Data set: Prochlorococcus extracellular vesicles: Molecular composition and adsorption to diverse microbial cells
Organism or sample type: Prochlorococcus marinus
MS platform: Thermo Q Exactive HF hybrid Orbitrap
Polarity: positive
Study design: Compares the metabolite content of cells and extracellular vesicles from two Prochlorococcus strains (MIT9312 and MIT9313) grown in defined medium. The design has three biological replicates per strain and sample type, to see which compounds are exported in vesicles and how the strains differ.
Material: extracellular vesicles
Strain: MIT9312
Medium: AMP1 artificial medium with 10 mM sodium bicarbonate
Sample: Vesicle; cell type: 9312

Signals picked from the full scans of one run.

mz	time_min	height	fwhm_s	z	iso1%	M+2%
887.266	23.30	1.3e5	9	-	-	-
576.834	23.31	2.9e5	21	-	-	-
703.818	23.31	2.7e5	8	-	-	-
833.740	23.31	1.6e5	13	-	-	-
315.906	23.33	5.3e5	71	-	-	-
382.890	23.33	4.8e5	38	-	-	-
94.546	23.33	2.5e5	7	-	-	-
140.068	23.33	2.4e5	17	-	-	-
784.816	23.33	2.4e5	10	-	-	-
820.774	23.33	2.0e5	13	-	-	-
756.722	23.33	1.2e5	8	-	-	-
510.851	23.34	3.9e5	16	-	-	-
818.798	23.34	3.6e5	9	-	-	-
851.772	23.34	3.2e5	7	-	-	-
722.815	23.34	2.1e5	8	-	-	-
355.929	23.36	5.3e5	66	-	-	-
873.756	23.36	2.5e5	35	-	-	-
277.098	23.36	2.4e5	21	-	-	-
886.804	23.37	3.2e5	5	-	-	-
528.852	23.37	1.9e5	24	-	-	-
130.969	23.37	1.4e5	28	-	-	-
128.993	23.37	1.1e5	7	-	-	-
125.038	23.37	9.9e4	9	-	-	-
102.975	23.40	4.7e5	30	-	-	-
829.790	23.40	4.0e5	11	-	-	-
678.852	23.40	3.5e5	6	-	-	-
726.762	23.40	3.3e5	29	-	-	-
210.976	23.40	2.7e5	19	-	-	-
758.780	23.40	1.2e5	8	-	-	-
84.064	23.40	1.0e5	4	-	-	-
210.943	23.42	4.6e5	13	-	-	-
224.005	23.42	3.5e5	24	-	-	-
315.937	23.42	3.5e5	8	-	-	-
891.209	23.42	1.3e5	11	-	-	-
822.698	23.43	2.7e5	25	-	-	-
682.798	23.43	1.4e5	13	-	-	-
84.056	23.43	1.4e5	6	-	-	-
659.276	23.45	3.5e5	4	-	-	-
623.781	23.45	3.4e5	8	-	-	-
836.258	23.45	3.2e5	3	-	-	-
704.780	23.45	2.5e5	25	-	-	-
763.266	23.45	2.5e5	4	-	-	-
422.885	23.45	2.3e5	16	-	-	-
740.738	23.45	2.2e5	13	-	-	-
163.098	23.45	1.4e5	11	-	-	-
688.303	23.45	1.1e5	9	-	-	-
899.730	23.46	4.0e5	13	-	-	-
816.249	23.46	3.6e5	25	-	-	-
601.847	23.46	3.5e5	20	-	-	-
792.294	23.46	3.5e5	9	2	75	-
772.286	23.46	3.4e5	13	-	-	-
462.877	23.46	2.9e5	6	-	-	-
460.859	23.46	2.5e5	22	-	-	-
95.044	23.46	2.5e5	22	-	-	-
784.817	23.46	2.5e5	12	-	-	-
660.817	23.46	1.4e5	16	-	-	-
871.782	23.48	4.7e5	15	-	-	-
728.823	23.48	4.4e5	9	-	-	-
700.835	23.48	2.6e5	7	-	-	-
356.900	23.48	2.5e5	26	-	-	-
844.307	23.48	1.4e5	8	-	-	-
699.769	23.49	4.6e5	32	-	-	-
790.822	23.49	4.1e5	6	-	-	-
762.834	23.49	2.7e5	22	-	-	-
761.796	23.51	5.4e5	14	-	-	-
874.804	23.51	4.1e5	24	-	-	-
616.852	23.51	3.7e5	20	-	-	-
675.339	23.51	3.4e5	13	-	-	-
887.268	23.51	3.4e5	11	-	-	-
722.779	23.51	2.9e5	6	-	-	-
250.949	23.51	2.8e5	10	-	-	-
858.240	23.51	1.5e5	19	-	-	-
550.840	23.51	1.0e5	6	-	-	-
679.273	23.52	4.3e5	13	-	-	-
706.841	23.52	4.0e5	7	-	-	-
748.832	23.52	3.8e5	8	-	-	-
647.781	23.52	3.4e5	4	-	-	-
581.838	23.52	2.8e5	29	-	-	-
744.762	23.52	2.6e5	5	-	-	-
337.945	23.52	2.1e5	22	-	-	-
772.786	23.52	1.1e5	9	-	-	-
794.267	23.54	3.7e5	20	-	-	-
813.730	23.54	2.5e5	17	-	-	-
360.877	23.54	1.3e5	7	-	-	-
299.906	23.54	1.1e5	11	-	-	-
678.816	23.55	4.0e5	45	-	-	-
840.781	23.55	3.6e5	13	-	-	-
638.834	23.55	3.1e5	5	-	-	-
761.294	23.55	2.9e5	6	-	-	-
750.304	23.55	2.7e5	12	-	-	-
741.285	23.55	1.2e5	7	-	-	-
659.277	23.57	3.9e5	5	-	-	-
686.330	23.57	3.6e5	8	-	-	-
675.841	23.57	3.2e5	11	-	-	-
825.268	23.57	3.2e5	13	-	-	-
785.243	23.57	2.6e5	5	-	-	-
189.025	23.57	2.5e5	14	-	-	-
886.298	23.57	1.3e5	6	-	-	-
845.277	23.58	4.4e5	9	-	-	-
129.332	23.60	4.3e5	6	-	-	-
838.230	23.60	4.1e5	15	-	-	-
697.322	23.60	3.6e5	11	-	-	-
606.294	23.60	2.5e5	10	-	-	-
104.993	23.60	1.4e5	5	-	-	-
660.818	23.60	1.2e5	4	-	-	-
878.249	23.61	2.8e5	25	-	-	-
765.239	23.61	2.7e5	9	-	-	-
754.250	23.61	1.9e5	10	-	-	-
118.123	23.61	1.4e5	4	-	-	-
128.993	23.61	9.8e4	6	-	-	-
422.871	23.63	3.9e5	37	-	-	-
355.899	23.63	3.3e5	21	-	-	-
876.776	23.63	2.9e5	6	-	-	-
822.699	23.63	1.9e5	9	-	-	-
85.077	23.64	4.8e5	8	-	-	-
896.787	23.64	4.7e5	11	-	-	-
103.087	23.64	3.8e5	4	-	-	-
364.905	23.64	3.0e5	27	-	-	-
492.852	23.65	3.2e5	13	-	-	-
818.750	23.65	2.9e5	5	-	-	-
213.939	23.65	2.6e5	38	-	-	-
855.720	23.65	1.7e5	8	-	-	-
856.268	23.67	3.3e5	9	-	-	-
576.296	23.67	8.6e4	5	-	-	-
638.797	23.68	4.9e5	24	-	-	-
803.286	23.68	3.9e5	13	-	-	-
836.258	23.68	2.8e5	7	-	-	-
372.861	23.70	1.3e5	9	-	-	-
781.304	23.71	4.9e5	42	-	-	-
616.815	23.71	3.4e5	20	-	-	-
699.295	23.71	2.3e5	6	-	-	-
784.781	23.71	2.1e5	29	-	-	-
834.286	23.73	4.7e5	21	-	-	-
209.942	23.73	4.6e5	75	-	-	-
827.240	23.73	3.8e5	10	-	-	-
796.240	23.73	2.9e5	14	-	-	-
860.215	23.73	2.0e5	20	-	-	-
721.276	23.73	1.2e5	13	-	-	-
603.819	23.74	5.3e5	16	-	-	-
623.829	23.74	5.2e5	29	-	-	-
739.313	23.74	4.2e5	14	-	-	-
838.229	23.74	3.7e5	5	-	-	-
734.815	23.74	3.4e5	7	-	-	-
422.885	23.74	3.0e5	7	-	-	-
470.870	23.74	3.0e5	13	-	-	-
579.865	23.74	2.9e5	7	-	-	-
704.779	23.74	2.4e5	16	-	-	-
386.887	23.76	4.7e5	42	-	-	-
360.923	23.76	4.3e5	39	-	-	-
876.276	23.76	4.1e5	19	-	-	-
805.260	23.76	3.7e5	7	-	-	-
572.806	23.76	3.2e5	7	-	-	-
814.277	23.76	3.1e5	14	-	-	-
708.313	23.76	2.5e5	10	-	-	-
125.082	23.76	1.3e5	7	-	-	-
888.743	23.77	4.5e5	19	-	-	-
316.907	23.77	3.8e5	42	-	-	-
700.799	23.77	3.7e5	15	-	-	-
776.808	23.77	2.7e5	14	-	-	-
190.954	23.77	1.6e5	34	-	-	-
820.822	23.77	1.6e5	13	-	-	-
867.258	23.79	2.6e5	13	-	-	-
356.900	23.79	2.5e5	13	-	-	-
554.851	23.79	2.5e5	14	-	-	-
745.810	23.80	3.2e5	10	-	-	-
612.838	23.82	5.5e5	13	-	-	-
532.833	23.82	4.5e5	29	-	-	-
590.855	23.82	3.6e5	11	-	-	-
678.851	23.82	3.1e5	5	-	-	-
763.267	23.82	2.9e5	14	-	-	-
886.804	23.83	3.2e5	12	-	-	-
664.350	23.83	3.0e5	12	-	-	-
249.965	23.85	3.0e5	34	-	-	-
310.886	23.85	2.6e5	5	-	-	-
806.765	23.85	2.3e5	31	-	-	-
128.576	23.86	5.6e5	28	-	-	-
170.983	23.86	5.6e5	26	-	-	-
276.940	23.86	4.3e5	18	-	-	-
129.332	23.88	5.6e5	34	-	-	-
712.259	23.88	4.9e5	11	-	-	-
744.763	23.88	2.9e5	5	-	-	-
292.921	23.88	2.8e5	19	-	-	-
444.905	23.89	4.4e5	46	-	-	-
224.005	23.89	3.6e5	10	-	-	-
779.771	23.89	3.2e5	7	-	-	-
421.901	23.91	4.7e5	64	-	-	-
898.695	23.92	2.7e5	12	-	-	-
372.893	23.92	1.5e5	5	-	-	-
809.799	23.92	1.4e5	7	-	-	-
809.300	23.94	4.6e5	27	-	-	-
280.923	23.94	4.2e5	28	-	-	-
316.921	23.94	4.1e5	13	-	-	-
748.832	23.94	3.2e5	7	-	-	-
102.128	23.94	1.3e5	6	-	-	-
603.820	23.95	4.6e5	4	-	-	-
583.810	23.95	4.2e5	6	-	-	-
613.780	23.95	3.3e5	4	-	-	-
759.762	23.95	3.1e5	6	-	-	-
677.312	23.95	2.6e5	11	-	-	-
686.756	23.97	5.1e5	15	-	-	-
827.241	23.97	2.9e5	7	-	-	-
894.754	23.98	4.8e5	7	-	-	-
575.293	23.98	4.7e5	57	-	-	-
824.803	23.98	2.8e5	10	-	-	-
684.798	24.00	5.1e5	19	-	-	-
772.726	24.01	3.4e5	11	-	-	-
122.547	24.01	2.8e5	9	-	-	-
90.977	24.03	5.1e5	60	-	-	-
851.790	24.04	4.8e5	22	-	-	-
779.771	24.04	4.5e5	11	-	-	-
873.273	24.04	3.0e5	4	-	-	-
442.837	24.04	2.5e5	9	-	-	-
554.851	24.04	1.9e5	11	-	-	-
532.870	24.06	4.8e5	24	-	-	-
715.799	24.06	4.6e5	21	-	-	-
767.309	24.06	3.8e5	9	-	-	-
594.870	24.06	3.2e5	28	-	-	-
277.098	24.06	2.7e5	20	-	-	-
862.282	24.07	4.7e5	18	-	-	-
843.745	24.07	4.4e5	6	-	-	-
778.301	24.07	3.6e5	12	-	-	-
145.980	24.07	2.7e5	16	-	-	-
863.754	24.09	5.2e5	10	-	-	-
739.744	24.09	4.2e5	19	-	-	-
717.772	24.09	3.9e5	8	-	-	-
885.737	24.09	3.7e5	21	-	-	-
820.291	24.09	3.6e5	27	-	-	-
662.817	24.09	3.5e5	11	-	-	-
818.789	24.09	3.3e5	18	-	-	-
638.834	24.09	2.9e5	9	-	-	-
861.737	24.09	2.0e5	4	-	-	-
704.808	24.10	4.3e5	22	-	-	-
610.804	24.10	3.7e5	21	-	-	-
695.789	24.10	3.6e5	5	-	-	-
865.787	24.10	2.8e5	7	-	-	-
354.876	24.10	2.6e5	9	-	-	-
224.003	24.12	4.2e5	18	-	-	-
211.952	24.12	3.9e5	8	-	-	-
503.816	24.12	3.5e5	13	-	-	-
700.835	24.12	2.6e5	5	-	-	-
725.817	24.12	2.6e5	8	-	-	-
438.839	24.12	1.5e5	9	-	-	-
666.762	24.13	5.0e5	13	-	-	-
812.744	24.13	4.5e5	19	-	-	-
781.305	24.13	3.8e5	6	-	-	-
357.909	24.13	3.8e5	12	-	-	-
335.877	24.13	3.2e5	10	-	-	-
270.894	24.13	2.5e5	5	-	-	-
196.941	24.16	4.4e5	37	-	-	-
448.888	24.16	4.0e5	9	-	-	-
616.815	24.16	3.7e5	12	-	-	-
673.807	24.16	3.5e5	15	-	-	-
671.806	24.16	3.5e5	18	-	-	-
800.719	24.16	3.3e5	21	-	-	-
730.714	24.16	3.3e5	4	-	-	-
759.822	24.18	2.8e5	6	-	-	-
886.677	24.18	2.5e5	18	-	-	-
883.762	24.19	5.7e5	21	-	-	-
767.308	24.19	5.0e5	7	-	-	-
825.707	24.19	3.4e5	20	-	-	-
452.815	24.19	2.5e5	8	-	-	-
671.834	24.21	4.9e5	21	-	-	-
554.816	24.21	4.8e5	9	-	-	-
838.717	24.21	4.8e5	29	-	-	-
510.888	24.21	3.8e5	29	-	-	-
867.698	24.21	3.7e5	26	-	-	-
743.760	24.21	3.0e5	5	-	-	-
651.825	24.22	4.4e5	10	-	-	-
629.843	24.22	3.1e5	13	-	-	-
737.781	24.22	3.0e5	17	-	-	-
768.780	24.24	5.1e5	26	-	-	-
640.835	24.24	4.7e5	6	-	-	-
569.788	24.24	4.4e5	17	-	-	-
623.828	24.24	3.6e5	6	-	-	-
831.282	24.24	3.2e5	12	-	-	-
601.847	24.24	3.2e5	5	-	-	-
761.735	24.27	5.4e5	21	-	-	-
801.753	24.27	5.0e5	18	-	-	-
727.731	24.27	4.2e5	6	-	-	-
416.877	24.27	3.4e5	13	-	-	-
888.744	24.27	3.0e5	6	-	-	-
861.735	24.27	2.0e5	8	-	-	-
860.749	24.28	5.5e5	23	-	-	-
847.786	24.28	4.6e5	16	-	-	-
853.703	24.28	4.4e5	5	-	-	-
796.773	24.28	3.8e5	20	-	-	-
807.767	24.28	3.6e5	10	-	-	-
891.750	24.28	3.0e5	6	-	-	-
880.755	24.30	4.3e5	4	-	-	-
860.697	24.30	3.8e5	19	-	-	-
763.804	24.30	3.7e5	7	-	-	-
864.694	24.30	3.6e5	20	-	-	-
672.804	24.30	3.5e5	22	-	-	-
622.798	24.30	2.9e5	6	-	-	-
792.741	24.31	5.6e5	6	-	-	-
827.777	24.31	5.1e5	7	-	-	-
785.786	24.31	5.0e5	7	-	-	-
743.794	24.31	4.7e5	4	-	-	-
805.796	24.31	4.4e5	14	-	-	-
332.901	24.31	3.7e5	11	-	-	-
644.780	24.31	3.5e5	15	-	-	-
228.934	24.31	2.8e5	5	-	-	-
570.783	24.33	5.4e5	18	-	-	-
586.757	24.33	5.2e5	4	-	-	-
438.839	24.33	3.9e5	5	-	-	-
588.820	24.33	3.6e5	9	-	-	-
560.800	24.33	3.5e5	10	-	-	-
688.777	24.33	3.4e5	4	-	-	-
160.965	24.33	3.1e5	22	-	-	-
230.908	24.33	2.7e5	10	-	-	-
460.874	24.33	2.5e5	5	-	-	-
520.785	24.34	5.2e5	4	-	-	-
666.795	24.34	4.5e5	8	-	-	-
746.685	24.34	4.3e5	4	-	-	-
750.778	24.34	4.2e5	4	-	-	-
600.815	24.34	4.2e5	11	-	-	-
790.677	24.34	4.0e5	4	-	-	-
270.900	24.34	3.8e5	9	-	-	-
310.913	24.34	3.5e5	18	-	-	-
830.696	24.34	3.2e5	6	-	-	-
876.721	24.34	3.1e5	4	-	-	-
476.815	24.34	3.1e5	7	-	-	-
604.794	24.34	3.1e5	4	-	-	-
874.659	24.34	3.0e5	4	-	-	-
227.970	24.34	2.4e5	12	-	-	-
644.813	24.36	5.4e5	5	-	-	-
348.842	24.36	5.3e5	9	-	-	-
768.696	24.36	5.0e5	5	-	-	-
746.720	24.36	4.9e5	5	-	-	-
498.829	24.36	4.7e5	6	-	-	-
602.731	24.36	4.6e5	4	-	-	-
252.907	24.36	4.4e5	8	-	-	-
762.692	24.36	4.1e5	4	-	-	-
458.812	24.36	3.9e5	4	-	-	-
602.756	24.36	3.9e5	5	-	-	-
828.635	24.36	3.6e5	5	-	-	-
516.833	24.36	3.5e5	9	-	-	-
722.754	24.36	3.3e5	8	-	-	-
498.796	24.36	3.3e5	9	-	-	-
586.782	24.36	3.2e5	7	-	-	-
728.796	24.36	3.0e5	6	-	-	-
188.942	24.36	2.7e5	21	-	-	-
538.815	24.36	2.7e5	9	-	-	-
248.912	24.36	2.2e5	16	-	-	-
718.724	24.37	5.5e5	6	-	-	-
722.670	24.37	5.5e5	5	-	-	-
496.793	24.37	5.5e5	9	-	-	-
362.824	24.37	5.3e5	7	-	-	-
536.758	24.37	5.2e5	6	-	-	-
598.786	24.37	5.2e5	6	-	-	-
802.707	24.37	5.2e5	5	-	-	-
864.708	24.37	5.1e5	6	-	-	-
700.688	24.37	5.0e5	5	-	-	-
364.816	24.37	5.0e5	12	-	-	-
634.742	24.37	4.2e5	6	-	-	-
536.784	24.37	4.1e5	8	-	-	-
678.707	24.37	4.0e5	6	-	-	-
594.724	24.37	3.9e5	5	-	-	-
682.768	24.37	3.7e5	8	-	-	-
740.704	24.37	3.4e5	6	-	-	-
744.769	24.37	3.3e5	7	-	-	-
656.698	24.37	3.3e5	6	-	-	-
766.752	24.37	3.3e5	6	-	-	-
348.875	24.37	3.2e5	9	-	-	-
554.789	24.37	2.9e5	9	-	-	-
514.803	24.37	2.9e5	8	-	-	-
656.726	24.37	2.8e5	6	-	-	-
704.749	24.37	2.3e5	5	-	-	-
572.743	24.37	2.2e5	7	-	-	-
364.849	24.37	2.2e5	11	-	-	-
242.884	24.37	2.2e5	10	-	-	-
512.767	24.39	4.2e5	9	-	-	-
514.770	24.39	3.6e5	6	-	-	-
632.680	24.39	3.6e5	6	-	-	-
432.851	24.39	3.5e5	12	-	-	-
552.731	24.39	2.9e5	6	-	-	-
738.644	24.39	2.8e5	5	-	-	-
620.732	24.39	2.5e5	4	-	-	-
346.838	24.40	4.1e5	8	-	-	-
446.795	24.40	4.1e5	9	-	-	-
550.760	24.40	3.8e5	6	-	-	-
592.777	24.40	3.5e5	7	-	-	-
326.853	24.40	3.1e5	10	-	-	-
614.759	24.40	2.9e5	7	-	-	-
342.835	24.40	2.9e5	11	-	-	-
164.898	24.40	2.8e5	10	-	-	-
618.731	24.40	2.5e5	8	-	-	-
530.744	24.40	2.4e5	7	-	-	-
460.744	24.40	2.4e5	6	-	-	-
738.728	24.40	2.0e5	7	-	-	-
340.805	24.40	1.9e5	5	-	-	-
138.919	24.40	1.7e5	10	-	-	-
528.779	24.42	5.7e5	8	-	-	-
368.820	24.42	5.0e5	9	-	-	-
380.790	24.42	3.9e5	10	-	-	-
526.716	24.42	3.8e5	7	-	-	-
406.776	24.42	3.8e5	6	-	-	-
284.867	24.42	3.8e5	15	-	-	-
466.779	24.42	3.6e5	7	-	-	-
446.765	24.42	3.6e5	9	-	-	-
